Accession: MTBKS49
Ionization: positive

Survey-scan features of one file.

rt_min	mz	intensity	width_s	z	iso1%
15.02	620.996	5.6e2	4	-	-
15.02	703.257	4.4e2	11	1	42
15.02	1399.743	4.0e2	7	1	89
15.02	689.276	3.4e2	12	-	-
15.02	694.283	3.2e2	10	1	47
15.02	685.250	2.9e2	12	-	-
15.02	619.250	2.8e2	10	-	-
15.02	663.408	2.2e2	9	1	46
15.02	609.270	2.0e2	5	-	-
15.03	623.269	8.3e3	11	-	-
15.03	671.265	1.1e3	10	-	-
15.03	743.466	8.5e2	8	1	48
15.03	761.477	3.8e2	9	1	47
15.03	652.251	2.5e2	11	-	-
15.04	501.349	1.2e3	9	1	40
15.04	599.419	8.9e2	9	-	-
15.04	824.542	5.9e2	21	1	51
15.04	645.400	3.1e2	10	-	-
15.04	627.468	2.6e2	9	-	-
15.04	513.350	2.3e2	8	1	36
15.04	626.064	2.1e2	7	-	-
15.04	623.024	3.5e3	7	-	-
15.04	801.464	2.4e3	10	-	-
15.04	796.511	1.6e3	9	1	49
15.04	991.547	1.3e3	13	1	56
15.04	638.267	5.2e2	11	-	-
15.04	1007.523	2.7e2	13	-	-
15.04	651.242	2.1e2	11	-	-
15.05	635.246	4.2e2	12	-	-
15.06	621.981	8.4e3	9	-	-
15.06	620.252	3.5e3	13	-	-
15.07	810.526	4.5e2	12	1	53
15.08	802.469	1.1e3	11	1	31
15.09	817.442	5.7e2	10	1	47
15.09	600.418	5.1e2	10	-	-
15.11	615.410	3.1e2	15	-	-
15.11	597.407	2.4e2	9	1	47
15.12	611.458	1.1e3	12	1	43
15.12	975.553	6.8e2	9	1	56
15.12	822.524	2.1e2	9	1	58
15.13	583.424	3.6e3	8	1	46
15.13	799.453	1.0e3	8	1	52
15.13	794.508	7.9e2	6	1	50
15.13	808.540	4.5e2	8	1	53
15.14	745.480	1.5e3	7	1	48
15.15	785.472	3.0e3	5	1	47
15.15	780.519	5.7e2	5	1	49
15.15	727.470	4.7e2	7	1	54
15.15	401.195	2.6e2	5	2	41
15.15	803.469	3.4e2	13	-	-
15.17	657.283	2.2e2	7	-	-
15.18	829.499	1.2e3	6	1	49
15.18	845.487	8.2e2	7	1	54
15.18	840.537	4.9e2	9	1	51
15.18	989.520	2.1e2	11	1	59
15.20	628.462	2.0e2	14	1	36
15.20	668.276	2.8e2	6	-	-
15.20	968.582	2.8e2	9	1	70
15.20	768.546	2.7e2	2	-	-
15.21	669.282	1.8e3	8	1	45
15.21	973.540	9.3e2	9	1	58
15.22	589.234	3.3e3	8	1	43
15.22	627.455	4.1e2	12	-	-
15.23	515.351	2.1e2	3	1	33
15.23	717.386	2.0e2	4	-	-
15.24	609.445	9.1e2	9	1	44
15.24	861.531	4.0e2	6	-	-
15.24	789.474	3.5e2	7	-	-
15.25	778.506	1.2e3	8	1	47
15.25	761.474	1.1e3	7	-	-
15.25	799.435	8.8e2	7	1	53
15.25	641.269	4.2e2	5	1	46
15.25	792.509	4.0e2	8	1	53
15.25	790.456	2.3e2	8	-	-
15.25	659.279	2.2e2	5	-	-
15.25	627.273	2.1e2	7	1	40
15.25	744.469	2.1e2	7	-	-
15.25	763.479	2.0e2	7	-	-
15.25	645.398	1.9e2	7	-	-
15.25	409.193	1.9e2	8	2	46
15.26	783.456	4.1e3	8	1	51
15.26	581.409	3.6e3	8	1	45
15.26	599.421	1.4e3	14	1	49
15.26	501.350	6.0e2	7	1	29
15.26	806.531	5.9e2	8	1	54
15.26	625.262	4.2e2	9	1	52
15.26	659.270	2.2e2	10	-	-
15.26	801.464	2.1e3	8	1	46
15.26	817.441	6.2e2	7	1	51
15.27	594.271	6.5e3	8	1	30
15.27	796.512	1.8e3	7	1	48
15.27	762.479	5.5e2	7	-	-
15.27	593.848	4.7e2	5	-	-
15.27	743.464	4.1e2	7	-	-
15.28	593.247	9.8e3	7	-	-
15.29	768.538	2.8e2	6	-	-
15.29	791.416	2.2e2	7	-	-
15.31	757.407	2.5e2	8	-	-
15.31	653.257	2.2e2	8	-	-
15.31	592.258	2.0e3	9	-	-
15.35	584.431	6.3e2	12	-	-
15.36	780.514	2.9e2	18	1	52
15.37	810.527	2.4e3	6	1	49
15.37	745.474	3.9e2	7	1	52
15.37	783.564	3.3e2	3	-	-
15.37	613.441	3.3e2	6	1	45
15.37	800.468	3.0e2	4	-	-
15.38	815.482	4.1e3	7	1	48
15.38	831.460	7.3e2	7	1	49
15.38	789.442	4.0e2	4	1	51
15.38	794.501	2.9e2	5	-	-
15.38	893.564	2.0e2	7	1	65
15.39	838.558	4.3e2	6	1	53
15.41	625.439	2.2e2	8	-	-
15.42	782.561	7.4e2	37	-	-
15.42	800.459	2.9e2	4	-	-
15.44	822.525	3.1e2	16	-	-
15.45	271.269	2.6e2	9	1	24
15.45	806.530	2.4e2	5	1	50
15.46	783.461	1.9e3	7	1	51
15.47	757.409	1.9e2	7	1	53
15.48	620.257	3.1e2	20	-	-
15.51	789.476	2.3e2	12	1	59
15.53	589.476	4.4e2	28	1	41
15.54	768.551	5.3e2	15	1	49
15.54	778.527	2.1e2	15	-	-
15.55	773.508	8.1e2	11	1	48
15.56	617.414	7.2e2	7	1	40
15.57	601.418	4.1e2	7	1	26
15.57	633.409	2.6e2	8	1	55
15.58	600.411	6.4e2	6	-	-
15.58	383.252	2.4e2	7	1	28
15.58	599.408	4.0e2	7	-	-
15.58	317.206	2.3e2	8	1	27
15.59	783.560	3.6e2	21	-	-
15.61	794.567	4.9e2	14	1	52
15.61	822.535	3.2e2	9	1	54
15.62	827.486	6.3e2	6	1	50
15.62	615.489	5.8e2	11	-	-
15.64	796.553	1.9e2	7	-	-
15.65	799.526	1.0e3	10	1	45
15.66	803.484	1.3e3	6	1	52
15.66	798.528	9.6e2	5	-	-
15.66	819.459	3.8e2	6	1	54
15.66	616.493	2.5e2	12	-	-
15.66	503.366	2.1e2	6	1	32
15.67	669.282	2.8e3	6	1	44
15.67	668.277	6.4e2	7	-	-
15.69	801.487	3.5e2	11	-	-
15.69	805.499	2.7e2	10	-	-
15.74	637.257	2.5e3	6	1	45
15.74	639.276	3.8e2	11	-	-
15.75	787.489	5.1e2	5	1	56
15.76	585.444	4.7e2	6	1	44
15.76	293.242	1.9e2	6	1	25
15.79	812.520	2.4e2	8	1	80
15.79	811.495	2.0e2	9	-	-
15.80	756.544	8.7e2	23	1	47
15.80	743.425	3.2e2	7	1	47
15.81	609.445	4.8e2	6	1	42
15.81	627.456	4.4e2	7	1	44
15.81	838.550	2.8e2	5	1	46
15.81	691.435	2.6e2	6	1	39
15.81	758.442	2.5e2	4	-	-
15.81	753.469	1.9e2	6	1	62
15.82	829.498	3.6e3	6	1	48
15.82	824.542	3.4e3	6	1	51
15.82	845.474	9.6e2	7	1	49
15.82	529.381	9.0e2	6	1	33
15.82	771.497	5.4e2	5	1	55
15.82	803.452	4.1e2	7	-	-
15.82	673.424	2.9e2	6	1	64
15.82	789.506	2.9e2	8	1	49
15.82	763.422	2.2e2	3	1	54
15.83	852.575	5.2e2	5	1	54
15.83	798.489	3.6e2	5	1	54
15.83	759.431	1.9e2	7	1	38
15.88	822.527	3.5e2	8	1	50
15.88	801.453	1.9e2	7	1	53
15.89	785.473	5.7e2	6	1	49
15.89	583.427	3.7e2	4	1	54
15.89	780.517	2.5e2	16	-	-
15.91	782.550	3.4e2	7	-	-
15.91	787.464	2.4e2	5	-	-
15.92	813.505	1.4e3	6	1	51
15.92	669.252	2.4e2	5	1	44
15.93	611.458	1.9e3	6	1	42
15.93	284.287	9.6e2	7	1	27
15.93	637.261	7.3e2	5	1	46
15.93	773.511	6.9e2	6	1	54
15.94	808.548	3.6e2	6	1	47
15.94	755.502	2.3e2	6	-	-
15.96	600.409	6.2e2	5	-	-
15.96	617.413	5.5e2	5	1	46
15.96	601.421	4.7e2	4	1	29
15.96	633.407	2.3e2	6	1	45
15.97	623.277	2.9e3	6	1	41
15.97	599.402	4.0e2	5	-	-
15.97	181.120	2.4e2	6	1	18
15.97	592.496	2.1e2	12	-	-
15.97	317.205	1.9e2	6	1	26
15.98	932.622	5.0e2	14	1	63
15.99	310.301	1.4e3	7	-	-
15.99	937.578	6.9e2	13	1	58
15.99	591.491	5.4e2	12	-	-
15.99	817.499	3.2e2	5	1	51
16.00	311.309	4.2e2	8	1	15
16.01	622.270	6.7e2	11	-	-
16.03	811.490	1.5e3	5	1	53
16.03	806.534	5.0e2	6	1	53
16.04	609.444	1.3e3	5	1	46
16.04	627.455	4.1e2	6	1	47
16.04	827.468	3.3e2	5	1	60
16.05	789.507	3.1e2	5	1	53
16.13	843.516	4.4e2	5	1	54
16.13	838.555	3.0e2	4	1	48
16.13	780.545	4.1e2	12	1	51
16.13	838.563	3.1e2	5	1	46
16.13	844.518	2.4e2	5	1	34
16.19	149.930	3.0e2	70	-	-
16.19	147.930	3.2e2	70	-	-
16.24	101.068	5.1e2	56	-	-
16.25	629.271	3.5e2	5	-	-
16.27	1235.543	2.5e2	4	-	-
16.27	645.248	2.3e2	8	-	-
16.28	608.836	1.0e4	6	-	-
16.28	610.548	8.8e3	7	1	60
16.28	673.282	8.1e2	8	-	-
16.28	606.505	3.0e2	6	-	-
16.29	609.544	8.4e3	7	-	-
16.29	611.250	6.0e3	6	2	52
16.29	609.860	5.1e3	6	-	-
16.29	608.177	4.8e3	6	-	-
16.29	610.254	4.0e3	6	2	121
16.29	612.256	2.7e3	5	-	-
16.29	610.343	1.4e3	5	-	-
16.29	607.014	9.9e2	6	-	-
16.29	612.048	7.8e2	7	-	-
16.29	612.747	5.1e2	6	1	15
16.29	606.515	3.0e2	7	-	-
16.29	653.279	2.1e2	4	-	-
16.30	607.848	1.1e4	6	-	-
16.30	1213.557	1.0e4	6	1	78
16.30	1212.554	3.6e2	6	-	-
16.30	606.268	8.3e3	7	-	-
16.30	712.290	2.1e2	6	-	-
16.31	646.291	2.3e2	5	-	-
16.32	606.662	5.0e2	8	-	-
16.32	613.248	1.9e2	6	-	-
16.33	609.276	1.1e4	6	-	-
16.33	610.040	8.9e3	6	-	-
16.34	639.276	2.4e3	9	1	45
16.34	622.277	7.3e2	9	-	-
16.34	657.286	5.5e2	8	1	34
16.34	674.284	3.0e2	8	-	-
16.34	648.314	2.2e2	6	1	49
16.35	655.271	1.8e3	9	1	44
16.35	651.277	1.6e3	9	1	39
16.35	623.284	1.2e3	9	1	35
16.35	638.273	5.3e2	9	-	-
16.35	621.270	4.7e2	9	-	-
16.35	689.277	4.3e2	10	1	41
16.35	671.268	4.1e2	10	1	65
16.35	637.266	3.0e2	11	-	-
16.35	694.284	2.5e2	8	1	67
16.35	667.277	2.5e2	8	1	55
16.35	701.278	2.2e2	7	1	42
16.36	607.995	8.1e3	4	-	-
16.38	605.269	1.2e3	5	-	-
16.39	585.444	1.7e3	5	1	43
16.39	931.530	4.8e2	6	1	59
16.40	926.576	7.5e2	6	1	54
16.52	147.930	3.1e2	36	-	-
16.52	579.253	2.2e2	5	1	44
16.52	579.257	2.3e2	6	1	42
16.60	345.240	3.1e2	8	-	-
16.66	391.275	1.7e3	4	1	31
16.67	149.022	3.1e2	4	1	8
16.70	371.308	7.5e2	5	1	26
16.86	149.930	3.0e2	36	-	-
16.94	765.528	9.8e2	3	-	-
16.94	785.454	2.7e2	3	1	48
16.94	770.485	2.2e2	3	-	-
16.95	855.397	4.0e2	8	-	-
16.95	853.397	3.5e2	8	1	50
16.95	585.440	5.1e3	7	1	48
16.95	335.252	5.4e2	7	1	28
16.95	792.556	4.7e2	6	1	43
16.95	791.544	1.9e2	5	-	-
16.97	567.434	6.2e2	6	1	38
16.97	307.221	5.4e2	6	1	25
17.00	790.539	3.6e2	6	-	-
17.01	788.525	2.0e2	6	-	-
17.01	338.329	2.2e3	4	-	-
17.01	339.338	8.7e2	4	-	-
17.02	769.481	4.8e2	6	-	-
17.02	766.529	2.9e2	6	-	-
17.03	764.524	1.9e3	6	-	-
17.06	606.278	3.0e2	7	-	-
17.13	338.335	5.8e2	7	-	-
17.13	955.613	4.6e2	20	-	-
17.17	101.067	6.5e2	38	-	-
17.17	557.596	6.1e2	4	1	43
17.17	575.606	4.3e2	4	1	43
17.17	959.564	2.5e2	15	1	57
17.19	613.476	1.5e3	14	1	42
17.19	954.609	8.3e2	20	-	-
17.23	147.930	3.5e2	47	-	-
17.23	149.930	3.4e2	47	-	-
17.44	587.460	1.7e3	4	1	40
17.44	766.540	1.2e3	4	1	50
17.44	771.495	2.7e2	3	1	52
17.44	309.236	1.9e2	3	-	-
17.45	569.447	2.1e2	2	-	-
17.49	792.556	1.3e3	5	1	50
17.49	797.513	3.1e2	5	1	50
17.49	820.587	2.1e2	4	1	52
17.49	813.485	1.9e2	5	1	54
17.50	613.474	3.3e3	4	1	45
17.50	335.252	6.5e2	4	1	28
17.50	881.429	3.1e2	5	1	50
17.50	595.468	2.6e2	5	-	-
17.52	766.512	2.2e2	4	1	42
17.59	102.126	4.3e2	5	1	14
17.60	144.981	2.0e2	11	1	8
17.65	606.279	2.0e2	14	-	-
17.80	853.447	8.0e2	2	1	48
17.80	754.535	6.6e2	2	-	-
17.80	935.540	4.8e2	3	-	-
17.80	894.483	3.6e2	2	-	-
17.81	959.558	6.1e3	2	-	-
17.81	975.533	2.2e3	2	1	53
17.81	780.545	1.3e3	2	1	51
17.81	756.545	9.4e2	2	1	54
17.81	613.475	7.9e2	4	1	43
17.81	962.577	7.6e2	2	-	-
17.81	758.559	7.3e2	2	-	-
17.81	732.551	7.2e2	4	-	-
17.81	782.558	5.6e2	2	-	-
17.81	142.989	5.4e2	3	-	-
17.81	955.589	4.5e2	2	-	-
17.81	114.957	4.1e2	3	-	-
17.81	966.030	3.3e2	2	2	119
17.81	100.962	3.2e2	4	-	-
17.81	302.891	2.6e2	3	-	-
17.81	834.483	2.2e2	3	-	-
17.81	570.504	2.0e2	4	-	-
17.82	497.241	1.3e3	3	2	61
17.82	100.505	1.2e3	5	-	-
17.82	498.241	9.0e2	3	2	53
17.82	111.016	8.6e2	6	-	-
17.82	291.884	7.6e2	2	-	-
17.82	250.858	6.9e2	2	-	-
17.82	659.355	6.4e2	3	1	39
17.82	293.879	6.1e2	3	-	-
17.82	252.854	5.8e2	2	-	-
17.82	1041.497	4.9e2	2	-	-
17.82	112.015	4.8e2	4	-	-
17.82	1040.507	4.1e2	2	-	-
17.82	141.986	3.3e2	2	-	-
17.82	1141.431	3.2e2	3	-	-
17.82	101.507	3.0e2	4	-	-
17.82	732.559	2.8e2	3	1	72
17.82	295.880	2.7e2	2	-	-
17.82	335.145	2.5e2	3	-	-
17.82	549.202	2.5e2	2	-	-
17.82	101.010	2.4e2	6	-	-
17.82	372.787	2.4e2	2	-	-
17.82	370.794	1.9e2	2	-	-
17.82	274.897	1.9e2	3	-	-
17.83	184.981	1.0e3	4	1	17
17.83	115.959	8.3e2	3	-	-
17.83	145.953	7.5e2	4	-	-
17.83	101.965	5.5e2	3	-	-
17.83	117.959	5.4e2	4	-	-
17.83	138.977	5.3e2	5	-	-
17.83	133.976	2.7e2	3	-	-
17.83	103.960	2.0e2	5	-	-
17.84	182.960	4.7e2	5	1	22
17.84	100.012	2.4e2	8	-	-
17.85	154.966	4.1e2	8	-	-
17.85	137.964	2.5e2	8	-	-
17.85	178.990	2.1e2	6	-	-
17.87	140.952	4.9e2	10	-	-
17.88	174.954	2.5e2	2	-	-
17.88	135.927	1.9e2	3	-	-
17.89	133.929	3.6e2	3	-	-
17.89	172.956	2.4e2	4	-	-
17.94	114.963	2.0e2	22	-	-
17.98	186.962	2.6e2	7	-	-
17.99	246.858	5.0e2	17	-	-
18.02	113.958	9.4e2	30	-	-
18.04	287.884	3.5e2	17	-	-
18.07	259.854	2.0e2	9	-	-
18.18	186.957	2.2e2	23	1	15
18.26	182.975	2.2e2	13	-	-
18.47	182.973	1.9e2	9	-	-
19.08	186.967	2.3e2	32	-	-
